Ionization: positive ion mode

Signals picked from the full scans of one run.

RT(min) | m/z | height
7.52 | 343.287 | 2.0e4
7.52 | 229.139 | 6.1e3
7.52 | 378.296 | 6.0e3
7.53 | 255.232 | 6.2e3
7.53 | 354.171 | 4.8e3
7.53 | 381.297 | 4.5e3
7.53 | 359.241 | 4.4e3
7.54 | 311.150 | 1.3e4
7.54 | 352.178 | 1.2e4
7.54 | 334.203 | 5.2e3
7.54 | 293.179 | 4.7e3
7.54 | 219.210 | 1.5e4
7.54 | 510.451 | 1.3e4
7.54 | 318.230 | 4.7e3
7.55 | 735.675 | 2.4e4
7.55 | 742.775 | 1.9e4
7.55 | 796.545 | 1.2e4
7.55 | 755.493 | 5.4e3
7.55 | 368.698 | 1.6e4
7.55 | 378.183 | 1.1e4
7.55 | 360.213 | 9.4e3
7.56 | 473.412 | 3.5e4
7.56 | 159.076 | 2.9e4
7.56 | 377.185 | 2.4e4
7.56 | 753.363 | 1.3e4
7.56 | 529.254 | 1.1e4
7.56 | 714.952 | 7.2e3
7.56 | 703.451 | 6.2e3
7.56 | 585.316 | 5.9e3
7.56 | 473.585 | 5.8e3
7.56 | 490.218 | 4.4e3
7.56 | 804.402 | 1.5e4
7.56 | 325.138 | 1.3e4
7.57 | 259.170 | 1.6e4
7.57 | 757.380 | 6.2e3
7.57 | 755.365 | 6.0e3
7.57 | 633.515 | 5.4e3
7.58 | 687.388 | 1.3e4
7.58 | 703.844 | 9.5e3
7.58 | 605.551 | 8.4e3
7.58 | 835.607 | 6.7e3
7.58 | 131.084 | 6.6e3
7.58 | 171.115 | 6.2e3
7.58 | 717.682 | 5.8e3
7.58 | 209.153 | 5.8e3
7.58 | 235.169 | 3.1e4
7.58 | 327.215 | 2.8e4
7.58 | 118.064 | 2.6e4
7.58 | 733.381 | 2.1e4
7.58 | 834.592 | 2.0e4
7.58 | 259.166 | 1.9e4
7.58 | 669.417 | 1.9e4
7.58 | 207.136 | 1.7e4
7.58 | 766.568 | 1.7e4
7.58 | 731.602 | 1.2e4
7.58 | 789.627 | 1.2e4
7.58 | 627.532 | 1.0e4
7.58 | 411.181 | 8.8e3
7.58 | 605.546 | 8.5e3
7.58 | 203.178 | 8.2e3
7.58 | 223.170 | 8.2e3
7.58 | 772.619 | 7.9e3
7.58 | 128.061 | 7.9e3
7.58 | 115.052 | 7.7e3
7.58 | 185.128 | 7.6e3
7.58 | 249.185 | 7.4e3
7.58 | 135.115 | 6.7e3
7.58 | 753.577 | 6.3e3
7.58 | 177.162 | 6.1e3
7.58 | 121.100 | 6.1e3
7.58 | 876.578 | 5.5e3
7.58 | 161.094 | 5.4e3
7.58 | 191.177 | 5.4e3
7.58 | 175.147 | 5.4e3
7.58 | 189.126 | 5.2e3
7.58 | 91.054 | 5.2e3
7.58 | 739.402 | 4.9e3
7.58 | 601.515 | 4.8e3
7.58 | 872.540 | 4.7e3
7.58 | 163.147 | 4.6e3
7.58 | 604.535 | 4.6e3
7.58 | 193.121 | 4.5e3
7.58 | 151.146 | 4.5e3
7.58 | 105.069 | 4.5e3
7.59 | 359.165 | 2.2e4
7.59 | 746.600 | 2.0e4
7.59 | 812.604 | 1.3e4
7.59 | 744.576 | 1.2e4
7.59 | 850.554 | 1.2e4
7.59 | 245.224 | 9.1e3
7.59 | 754.537 | 8.1e3
7.59 | 796.587 | 7.8e3
7.59 | 365.160 | 7.7e3
7.59 | 223.167 | 7.4e3
7.59 | 675.430 | 5.9e3
7.59 | 876.567 | 5.9e3
7.59 | 417.200 | 5.6e3
7.59 | 872.532 | 5.3e3
7.59 | 167.104 | 5.1e3
7.59 | 625.520 | 4.9e3
7.59 | 793.560 | 4.6e3
7.59 | 346.271 | 4.4e3
7.59 | 270.279 | 2.6e4
7.59 | 734.568 | 1.2e4
7.59 | 813.687 | 7.9e3
7.59 | 689.384 | 5.7e3
7.59 | 767.554 | 5.3e3
7.59 | 471.331 | 5.2e3
7.59 | 745.600 | 4.8e3
7.60 | 502.328 | 2.3e4
7.60 | 234.040 | 9.6e3
7.60 | 358.157 | 4.8e3
7.60 | 747.604 | 7.7e3
7.60 | 482.358 | 7.4e3
7.61 | 282.277 | 3.2e4
7.61 | 313.271 | 1.2e4
7.62 | 425.288 | 1.5e4
7.62 | 625.391 | 1.3e4
7.62 | 133.063 | 4.4e3
7.63 | 229.139 | 6.2e3
7.64 | 125.083 | 1.1e4
7.64 | 546.486 | 9.9e3
7.64 | 215.092 | 5.5e3
7.65 | 343.286 | 2.1e4
7.65 | 166.107 | 5.0e3
7.65 | 354.288 | 4.9e3
7.65 | 247.167 | 4.8e3
7.65 | 369.209 | 1.4e4
7.65 | 313.255 | 1.1e4
7.65 | 149.081 | 5.2e3
7.65 | 174.128 | 4.9e3
7.66 | 387.182 | 2.1e4
7.66 | 400.303 | 4.9e3
7.66 | 375.225 | 2.5e4
7.66 | 343.787 | 9.0e3
7.67 | 506.357 | 8.1e3
7.67 | 498.452 | 5.6e3
7.67 | 730.532 | 7.2e3
7.67 | 547.486 | 4.7e3
7.68 | 443.252 | 1.1e4
7.68 | 744.569 | 1.1e4
7.68 | 301.074 | 9.7e3
7.68 | 627.534 | 9.1e3
7.68 | 605.553 | 7.7e3
7.68 | 193.156 | 7.3e3
7.68 | 437.302 | 6.7e3
7.68 | 207.173 | 6.6e3
7.68 | 577.520 | 5.9e3
7.68 | 362.245 | 4.8e3
7.68 | 319.195 | 3.0e4
7.68 | 850.553 | 2.7e4
7.68 | 752.531 | 2.4e4
7.68 | 794.593 | 2.3e4
7.68 | 361.233 | 1.7e4
7.68 | 725.830 | 1.6e4
7.68 | 854.565 | 1.6e4
7.68 | 754.547 | 1.5e4
7.68 | 741.538 | 1.5e4
7.68 | 876.571 | 1.3e4
7.68 | 816.587 | 1.3e4
7.68 | 802.524 | 1.2e4
7.68 | 856.577 | 1.1e4
7.68 | 835.661 | 1.1e4
7.68 | 465.235 | 9.5e3
7.68 | 189.164 | 9.4e3
7.68 | 175.146 | 9.0e3
7.68 | 161.132 | 8.6e3
7.68 | 808.872 | 8.4e3
7.68 | 344.244 | 7.9e3
7.68 | 729.589 | 7.8e3
7.68 | 179.142 | 7.1e3
7.68 | 774.542 | 7.0e3
7.68 | 149.131 | 6.9e3
7.68 | 360.219 | 6.8e3
7.68 | 846.525 | 6.8e3
7.68 | 804.840 | 6.4e3
7.68 | 745.476 | 6.4e3
7.68 | 163.147 | 6.1e3
7.68 | 764.551 | 6.1e3
7.68 | 133.100 | 5.9e3
7.68 | 459.283 | 5.7e3
7.68 | 667.494 | 5.6e3
7.68 | 481.264 | 5.5e3
7.68 | 466.333 | 5.2e3
7.68 | 575.502 | 4.6e3
7.68 | 259.242 | 4.6e3
7.68 | 878.587 | 4.6e3
7.69 | 766.569 | 2.5e4
7.69 | 413.266 | 1.5e4
7.69 | 666.481 | 1.5e4
7.69 | 792.574 | 1.4e4
7.69 | 872.539 | 1.4e4
7.69 | 790.565 | 1.3e4
7.69 | 753.581 | 1.3e4
7.69 | 603.534 | 1.0e4
7.69 | 723.498 | 1.0e4
7.69 | 793.552 | 1.0e4
7.69 | 836.610 | 9.6e3
7.69 | 393.202 | 9.3e3
7.69 | 639.388 | 9.3e3
7.69 | 707.377 | 9.2e3
7.69 | 824.543 | 9.0e3
7.69 | 147.117 | 7.1e3
7.69 | 406.264 | 7.0e3
7.69 | 341.161 | 6.9e3
7.69 | 437.194 | 6.8e3
7.69 | 740.539 | 6.1e3
7.69 | 303.216 | 5.7e3
7.69 | 751.544 | 5.4e3
7.69 | 461.187 | 5.3e3
7.69 | 749.521 | 5.3e3
7.69 | 898.550 | 5.2e3
7.69 | 165.126 | 4.7e3
7.69 | 599.503 | 4.7e3
7.69 | 747.493 | 4.6e3
7.69 | 797.523 | 4.5e3
7.69 | 325.211 | 2.8e4
7.69 | 335.166 | 2.0e4
7.69 | 798.524 | 1.3e4
7.69 | 848.539 | 1.1e4
7.69 | 626.398 | 6.6e3
7.69 | 698.534 | 5.8e3
7.70 | 265.246 | 9.0e3
7.70 | 877.580 | 4.5e3
7.70 | 713.445 | 5.6e3
7.71 | 538.343 | 8.0e3
7.72 | 343.787 | 9.2e3
7.73 | 185.114 | 8.0e3
7.73 | 353.264 | 6.3e3
7.73 | 415.234 | 5.0e3
7.73 | 744.565 | 9.8e3
7.73 | 353.269 | 5.9e3
7.73 | 371.366 | 5.4e3
7.74 | 383.279 | 5.1e3
7.75 | 813.681 | 5.0e3
7.76 | 280.095 | 5.0e3
7.76 | 834.603 | 1.2e4
7.76 | 623.315 | 1.1e4
7.76 | 753.575 | 5.2e3
7.77 | 583.325 | 4.8e3
7.77 | 357.137 | 6.5e3
7.78 | 665.465 | 9.1e3
7.78 | 792.582 | 5.1e3
7.78 | 890.530 | 4.9e3
7.78 | 708.489 | 1.3e4
7.78 | 492.343 | 5.4e3
7.78 | 554.319 | 4.9e3
7.79 | 210.127 | 1.5e4
7.79 | 605.548 | 5.9e3
7.79 | 478.329 | 5.6e3
7.79 | 471.331 | 5.0e3
7.79 | 281.212 | 4.8e3
7.79 | 284.230 | 4.4e3
7.79 | 104.106 | 6.8e3
7.79 | 236.070 | 5.0e3
7.80 | 574.386 | 2.1e4
7.80 | 513.504 | 1.1e4
7.80 | 383.203 | 5.1e3
7.80 | 460.272 | 4.8e3
7.81 | 331.263 | 9.8e3
7.81 | 375.227 | 6.4e3
7.81 | 357.134 | 6.4e3
7.81 | 69.993 | 5.3e3
7.82 | 265.253 | 2.1e4
7.82 | 247.241 | 7.5e3
7.82 | 441.252 | 4.8e3
7.82 | 357.299 | 3.0e4
7.82 | 379.282 | 2.0e4
7.82 | 709.493 | 5.2e3
7.82 | 540.447 | 4.9e3
7.83 | 536.370 | 2.8e4
7.83 | 558.353 | 1.2e4
7.83 | 748.524 | 9.0e3
7.83 | 753.578 | 5.8e3
7.84 | 795.602 | 4.6e3
7.84 | 578.416 | 1.4e4
7.84 | 600.398 | 7.0e3
7.85 | 363.184 | 3.0e4
7.85 | 351.227 | 1.4e4
7.85 | 834.592 | 1.3e4
7.85 | 289.250 | 9.2e3
7.85 | 792.573 | 6.9e3
7.85 | 494.316 | 9.2e3
7.85 | 354.285 | 7.2e3
7.85 | 345.208 | 5.4e3
7.86 | 383.202 | 5.3e3
7.87 | 559.130 | 3.1e4
7.87 | 371.101 | 1.5e4
7.87 | 355.069 | 1.5e4
7.87 | 91.504 | 1.8e4
7.87 | 387.304 | 6.2e3
7.87 | 356.068 | 4.7e3
7.88 | 111.020 | 5.4e3
7.88 | 98.960 | 2.0e4
7.88 | 893.556 | 7.0e3
7.88 | 732.596 | 5.5e3
7.89 | 165.989 | 1.2e4
7.89 | 745.475 | 4.6e3
7.89 | 867.542 | 1.4e4
7.89 | 166.105 | 6.9e3
7.89 | 100.510 | 5.5e3
7.89 | 865.519 | 5.3e3
7.90 | 261.127 | 7.5e3
7.90 | 890.527 | 6.9e3
7.90 | 702.545 | 5.0e3
7.90 | 280.095 | 4.6e3
7.90 | 140.996 | 1.4e4
7.90 | 99.512 | 1.3e4
7.90 | 741.537 | 1.2e4
7.90 | 143.958 | 1.1e4
7.90 | 100.956 | 8.2e3
7.91 | 516.384 | 5.7e3
7.91 | 428.334 | 9.7e3
7.91 | 229.139 | 8.6e3
7.92 | 813.677 | 4.6e3
7.92 | 229.142 | 8.6e3
7.93 | 565.364 | 3.4e4
7.93 | 489.361 | 9.4e3
7.93 | 184.984 | 1.6e4
7.93 | 234.037 | 1.3e4
7.93 | 217.104 | 9.4e3
7.93 | 472.363 | 8.3e3
7.93 | 813.687 | 4.8e3
7.94 | 234.040 | 1.4e4
7.94 | 868.544 | 6.2e3
7.94 | 261.130 | 8.6e3
7.95 | 145.953 | 4.9e3
7.95 | 798.538 | 1.4e4
7.95 | 667.559 | 7.0e3
7.96 | 825.484 | 5.1e3
7.96 | 247.163 | 4.7e3
7.97 | 473.299 | 1.6e4
7.97 | 494.763 | 1.5e4
7.97 | 516.572 | 1.4e4
7.97 | 343.791 | 7.0e3
7.97 | 186.979 | 6.8e3
7.97 | 769.587 | 5.1e3
7.97 | 558.385 | 4.8e3
7.98 | 322.347 | 1.5e4
7.98 | 536.407 | 1.4e4
7.98 | 340.357 | 5.7e3
7.98 | 813.684 | 5.5e3
7.98 | 554.300 | 4.7e3
7.99 | 498.490 | 1.3e4
7.99 | 744.565 | 1.3e4
7.99 | 236.070 | 5.9e3
7.99 | 846.537 | 4.7e3
7.99 | 676.546 | 1.9e4
8.00 | 488.357 | 3.5e4
8.00 | 333.278 | 2.2e4
8.01 | 332.330 | 1.7e4
8.01 | 389.199 | 1.4e4
8.01 | 310.310 | 9.6e3
8.01 | 393.214 | 9.0e3
8.01 | 167.987 | 7.4e3
8.01 | 518.354 | 1.9e4
8.01 | 377.241 | 8.8e3
8.01 | 564.340 | 7.8e3
8.02 | 540.533 | 2.5e4
8.02 | 184.072 | 2.4e4
8.02 | 444.331 | 1.8e4
8.02 | 760.863 | 8.7e3
8.02 | 497.379 | 8.4e3
8.02 | 744.567 | 1.4e4
8.03 | 798.537 | 1.2e4
8.03 | 890.530 | 6.4e3
8.03 | 422.300 | 6.3e3
8.04 | 560.406 | 2.1e4
8.04 | 140.996 | 1.3e4
8.05 | 753.605 | 5.2e3
8.06 | 229.139 | 9.2e3
8.06 | 889.527 | 1.4e4
8.07 | 561.408 | 7.2e3
8.07 | 564.440 | 1.0e4
8.08 | 372.288 | 4.5e3
8.08 | 395.220 | 2.9e4
8.08 | 701.557 | 1.6e4
8.08 | 586.419 | 6.9e3
8.08 | 890.530 | 6.3e3
8.08 | 393.216 | 5.9e3
8.09 | 752.541 | 1.2e4
8.09 | 767.555 | 9.0e3
8.10 | 702.555 | 8.9e3
8.10 | 774.543 | 4.9e3
8.12 | 546.391 | 1.4e4
8.12 | 568.375 | 6.0e3
8.13 | 681.576 | 1.4e4
8.13 | 846.534 | 6.5e3
8.13 | 339.286 | 5.1e3
8.13 | 840.584 | 4.5e3
8.14 | 872.536 | 2.7e4
8.14 | 820.524 | 1.9e4
8.14 | 725.830 | 1.8e4
8.14 | 754.546 | 1.5e4
8.14 | 339.181 | 1.3e4
8.14 | 745.476 | 1.3e4
8.14 | 808.867 | 1.3e4
8.14 | 802.524 | 1.0e4
8.14 | 750.539 | 9.9e3
8.14 | 783.073 | 9.5e3
